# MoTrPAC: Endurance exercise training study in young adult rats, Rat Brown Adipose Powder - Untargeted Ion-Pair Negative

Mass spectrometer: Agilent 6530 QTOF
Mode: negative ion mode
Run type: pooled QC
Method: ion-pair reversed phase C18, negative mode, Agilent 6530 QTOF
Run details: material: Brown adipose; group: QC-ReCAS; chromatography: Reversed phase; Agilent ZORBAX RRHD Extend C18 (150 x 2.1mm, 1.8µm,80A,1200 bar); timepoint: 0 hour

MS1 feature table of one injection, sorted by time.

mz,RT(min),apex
448.912,0.17,1.8e3
732.914,0.20,1.8e3
362.291,0.22,2.6e3
458.956,0.23,2.1e3
734.912,0.25,1.8e3
414.934,0.30,1.8e3
119.036,0.35,2.9e3
370.919,0.35,2.8e3
100.935,0.35,2.5e3
155.073,0.35,2.3e3
596.953,0.38,2.0e3
736.901,0.40,1.8e3
690.915,0.42,1.8e3
552.886,0.47,2.9e3
354.943,0.47,2.3e3
694.906,0.47,1.8e3
528.904,0.48,2.3e3
656.943,0.48,2.0e3
698.937,0.50,2.1e3
445.010,0.52,1.8e3
616.927,0.57,3.5e3
442.968,0.58,2.4e3
530.903,0.60,1.9e3
576.936,0.63,3.4e3
658.934,0.65,2.1e3
626.877,0.65,1.8e3
710.886,0.65,1.8e3
740.933,0.65,1.8e3
716.919,0.68,2.1e3
734.904,0.68,1.8e3
634.886,0.72,2.6e3
470.882,0.72,2.0e3
478.968,0.73,1.9e3
370.917,0.75,2.7e3
698.931,0.75,2.1e3
442.975,0.77,1.9e3
117.929,0.78,1.9e3
368.153,0.80,2.2e3
638.964,0.82,2.6e3
458.970,0.82,2.3e3
640.953,0.82,2.3e3
658.944,0.83,2.1e3
674.942,0.85,2.8e3
450.924,0.85,2.2e3
99.926,0.85,1.8e3
216.854,0.88,3.7e3
452.917,0.90,2.8e3
652.906,0.90,2.0e3
554.880,0.90,1.8e3
158.939,0.92,4.1e3
616.933,0.92,3.7e3
740.928,0.92,2.1e3
634.934,0.95,2.1e3
580.927,0.95,2.0e3
1037.931,0.98,3.5e3
560.982,1.02,7.1e3
1078.992,1.02,6.8e3
1012.964,1.02,6.6e3
415.049,1.02,6.6e3
1094.963,1.02,5.6e3
478.978,1.02,5.3e3
824.954,1.02,4.7e3
740.953,1.02,4.4e3
1053.979,1.02,4.0e3
126.999,1.02,3.8e3
1045.003,1.03,5.0e3
1149.489,1.03,4.3e3
658.953,1.03,3.2e3
505.054,1.07,3.0e3
833.063,1.08,7.5e3
1098.952,1.08,7.2e3
751.061,1.08,6.9e3
1001.976,1.08,6.4e3
1066.936,1.08,4.7e3
1026.501,1.08,4.5e3
936.014,1.08,3.6e3
1166.481,1.08,3.5e3
1002.477,1.08,3.2e3
1002.963,1.08,3.1e3
1111.020,1.08,2.7e3
1180.957,1.10,7.4e3
735.088,1.10,7.0e3
489.080,1.10,6.8e3
571.083,1.10,6.5e3
1016.953,1.10,6.4e3
1173.470,1.10,6.3e3
985.001,1.10,6.3e3
1034.491,1.10,6.2e3
1083.480,1.10,6.2e3
1138.888,1.10,6.0e3
967.964,1.10,5.8e3
1056.887,1.10,5.8e3
878.907,1.10,5.8e3
1009.465,1.10,5.7e3
669.059,1.10,5.6e3
1140.458,1.10,5.2e3
1147.943,1.10,5.1e3
1050.467,1.10,5.1e3
960.967,1.10,5.0e3
1018.013,1.10,5.0e3
1079.069,1.10,4.9e3
1181.458,1.10,4.8e3
918.975,1.10,4.7e3
1196.936,1.10,4.6e3
712.902,1.10,4.6e3
587.057,1.10,4.6e3
849.037,1.10,4.4e3
974.884,1.10,4.4e3
944.499,1.10,4.4e3
931.037,1.10,4.3e3
903.000,1.10,4.1e3
848.957,1.10,4.1e3
1013.040,1.10,3.9e3
960.478,1.10,3.9e3
1028.938,1.10,3.9e3
1095.041,1.10,3.8e3
1092.472,1.10,3.8e3
766.957,1.10,3.7e3
981.092,1.10,3.6e3
488.004,1.10,3.4e3
864.932,1.10,2.9e3
877.969,1.10,2.8e3
684.952,1.10,2.5e3
255.106,1.10,2.4e3
994.486,1.10,2.4e3
555.108,1.12,5.2e3
1116.491,1.12,5.0e3
984.932,1.12,4.1e3
767.035,1.12,3.8e3
227.100,1.13,6.2e3
637.111,1.13,6.0e3
1157.493,1.13,5.7e3
1067.498,1.13,4.8e3
1108.502,1.13,4.8e3
391.104,1.13,4.8e3
719.112,1.13,4.7e3
1062.015,1.13,4.2e3
1183.995,1.15,6.7e3
1062.977,1.15,5.6e3
1177.973,1.15,5.2e3
988.965,1.15,4.9e3
1120.980,1.15,4.8e3
1068.970,1.15,4.7e3
824.964,1.15,4.6e3
1176.966,1.15,4.4e3
1152.963,1.15,4.4e3
906.969,1.17,6.3e3
890.989,1.17,5.5e3
373.013,1.17,5.2e3
169.049,1.17,4.8e3
154.062,1.17,4.7e3
1070.969,1.17,4.4e3
1112.979,1.17,3.9e3
333.054,1.17,3.4e3
220.120,1.20,6.0e3
284.098,1.21,5.5e3
254.089,1.21,5.3e3
74.026,1.21,3.4e3
150.079,1.23,4.4e3
292.060,1.23,4.2e3
285.112,1.23,2.6e3
659.269,1.23,2.6e3
127.051,1.23,2.6e3
721.180,1.25,7.3e3
410.128,1.25,6.6e3
345.145,1.25,4.8e3
471.151,1.25,4.7e3
528.107,1.25,4.6e3
339.063,1.25,4.3e3
653.121,1.25,4.2e3
573.219,1.25,3.7e3
660.157,1.25,3.3e3
365.115,1.25,2.3e3
268.104,1.25,2.2e3
459.140,1.25,2.1e3
286.978,1.25,2.1e3
407.182,1.25,1.9e3
1008.180,1.26,7.3e3
964.135,1.26,7.3e3
714.107,1.26,6.9e3
1138.267,1.26,6.5e3
846.196,1.26,4.4e3
1096.225,1.26,4.2e3
998.246,1.26,4.0e3
771.063,1.26,3.9e3
971.208,1.26,3.9e3
778.137,1.26,3.7e3
1123.259,1.26,3.7e3
646.048,1.26,3.6e3
841.121,1.26,3.1e3
903.150,1.26,3.0e3
1140.267,1.26,3.0e3
537.003,1.26,2.6e3
113.025,1.26,2.5e3
748.218,1.26,2.1e3
765.226,1.26,2.0e3
375.155,1.26,1.8e3
991.173,1.28,6.0e3
521.033,1.28,5.8e3
873.229,1.28,5.3e3
364.093,1.28,2.8e3
411.986,1.28,2.1e3
887.221,1.30,7.6e3
304.070,1.30,6.8e3
286.060,1.30,6.8e3
432.129,1.30,3.0e3
288.075,1.30,2.5e3
720.161,1.30,2.3e3
81.954,1.30,2.1e3
652.102,1.30,2.1e3
747.199,1.30,2.1e3
1019.306,1.30,1.8e3
115.921,1.30,1.8e3
369.117,1.31,7.0e3
466.125,1.31,6.4e3
89.025,1.31,5.9e3
298.114,1.31,5.7e3
427.126,1.31,4.9e3
174.088,1.31,4.9e3
380.090,1.31,4.6e3
892.260,1.31,3.4e3
131.081,1.31,2.9e3
108.012,1.31,2.8e3
527.087,1.31,2.6e3
768.260,1.31,2.4e3
122.064,1.31,2.2e3
547.169,1.33,5.8e3
555.156,1.33,5.1e3
277.059,1.33,3.9e3
1045.009,1.33,3.6e3
397.115,1.33,3.2e3
628.176,1.33,2.9e3
101.024,1.33,2.7e3
345.098,1.33,2.3e3
790.233,1.33,2.0e3
513.202,1.33,1.8e3
459.153,1.35,3.8e3
157.036,1.35,3.8e3
161.046,1.35,2.5e3
267.106,1.35,1.9e3
327.127,1.35,1.8e3
472.177,1.36,2.4e3
665.214,1.36,2.3e3
341.110,1.38,6.6e3
119.036,1.38,2.4e3
280.141,1.40,5.9e3
482.127,1.40,2.4e3
236.973,1.40,2.4e3
323.079,1.41,7.3e3
296.135,1.41,4.5e3
214.181,1.41,4.4e3
168.044,1.41,4.1e3
299.138,1.41,3.7e3
320.076,1.41,3.4e3
647.163,1.41,2.3e3
810.160,1.41,2.1e3
669.143,1.41,2.1e3
103.041,1.41,1.8e3
464.097,1.43,5.8e3
627.099,1.43,4.6e3
359.157,1.43,4.0e3
260.150,1.43,3.8e3
173.010,1.43,3.8e3
243.062,1.43,3.7e3
412.117,1.43,3.2e3
349.091,1.43,3.2e3
605.115,1.43,3.0e3
486.080,1.43,2.8e3
61.989,1.43,2.8e3
383.098,1.43,2.8e3
768.116,1.43,2.8e3
649.080,1.43,2.5e3
790.096,1.43,2.4e3
112.988,1.43,2.2e3
129.020,1.43,2.0e3
806.064,1.43,2.0e3
304.019,1.43,2.0e3
99.009,1.43,2.0e3
607.037,1.43,1.9e3
430.090,1.43,1.8e3
255.132,1.45,5.7e3
331.119,1.45,4.0e3
413.122,1.45,3.9e3
436.058,1.45,3.6e3
442.074,1.45,3.4e3
431.094,1.45,3.0e3
611.142,1.45,3.0e3
458.040,1.45,2.8e3
336.136,1.45,2.7e3
284.090,1.45,2.5e3
438.067,1.45,2.4e3
417.133,1.45,2.3e3
419.137,1.45,2.3e3
494.120,1.45,2.2e3
313.011,1.45,2.2e3
495.126,1.45,1.9e3
516.102,1.45,1.8e3
376.034,1.45,1.8e3
551.176,1.45,1.7e3
418.136,1.46,4.6e3
361.078,1.46,4.1e3
292.033,1.46,4.0e3
355.059,1.46,3.6e3
374.036,1.46,3.5e3
500.140,1.46,2.3e3
513.096,1.46,2.1e3
436.110,1.46,2.1e3
360.075,1.46,2.0e3
423.152,1.46,1.8e3
982.989,1.46,1.8e3
356.064,1.48,6.2e3
459.044,1.48,3.9e3
456.039,1.48,3.7e3
280.077,1.48,2.9e3
383.058,1.48,2.4e3
362.081,1.48,2.3e3
203.092,1.48,2.2e3
611.146,1.48,2.0e3
395.013,1.48,2.0e3
198.075,1.50,5.5e3
437.063,1.50,3.2e3
450.024,1.50,2.3e3
477.018,1.50,2.1e3
532.024,1.50,1.8e3
201.048,1.50,1.8e3
377.042,1.51,3.5e3
518.059,1.53,2.0e3
232.012,1.55,2.1e3
318.979,1.56,1.8e3
314.028,1.58,2.2e3
406.999,1.58,1.8e3
222.015,1.60,4.3e3
385.016,1.60,3.5e3
486.076,1.60,2.5e3
422.965,1.61,3.8e3
622.999,1.61,3.0e3
601.018,1.61,2.7e3
764.017,1.61,2.4e3
481.984,1.61,2.3e3
339.949,1.61,2.1e3
281.031,1.63,6.6e3
466.014,1.63,5.9e3
298.001,1.63,4.1e3
477.972,1.63,3.4e3
383.097,1.63,3.2e3
460.000,1.63,3.2e3
419.959,1.63,3.2e3
239.937,1.63,3.0e3
585.050,1.63,2.5e3
748.052,1.63,2.4e3
413.942,1.63,2.4e3
785.998,1.63,2.2e3
336.952,1.63,1.9e3
726.071,1.63,1.8e3
629.015,1.63,1.8e3
379.000,1.65,5.3e3
255.953,1.65,3.2e3
607.033,1.65,3.2e3
542.001,1.65,3.1e3
487.995,1.65,2.0e3
563.983,1.65,1.9e3
504.968,1.65,1.8e3
585.963,1.65,1.7e3
337.956,1.66,3.7e3
503.961,1.66,2.0e3
579.949,1.66,1.8e3
461.002,1.68,2.8e3
395.970,1.68,2.3e3
401.986,1.70,6.2e3
243.064,1.70,2.6e3
501.961,1.70,2.1e3
559.975,1.70,1.9e3
483.988,1.71,4.3e3
495.945,1.71,2.6e3
538.995,1.71,2.5e3
269.010,1.73,2.6e3
308.965,1.73,2.3e3
351.012,1.73,1.9e3
286.983,1.73,1.9e3
193.023,1.75,2.9e3
491.018,1.75,2.5e3
580.969,1.76,2.0e3
571.019,1.76,1.9e3
311.047,1.78,3.9e3
646.000,1.78,3.8e3
469.030,1.78,3.0e3
479.992,1.78,1.8e3
565.993,1.80,2.8e3
628.026,1.80,2.7e3
393.050,1.80,2.6e3
573.020,1.80,2.4e3
659.041,1.80,2.3e3
653.024,1.80,2.2e3
206.010,1.80,2.1e3
566.997,1.80,2.1e3
607.976,1.80,2.0e3
409.012,1.80,2.0e3
663.979,1.80,2.0e3
583.964,1.80,1.9e3
287.961,1.80,1.7e3
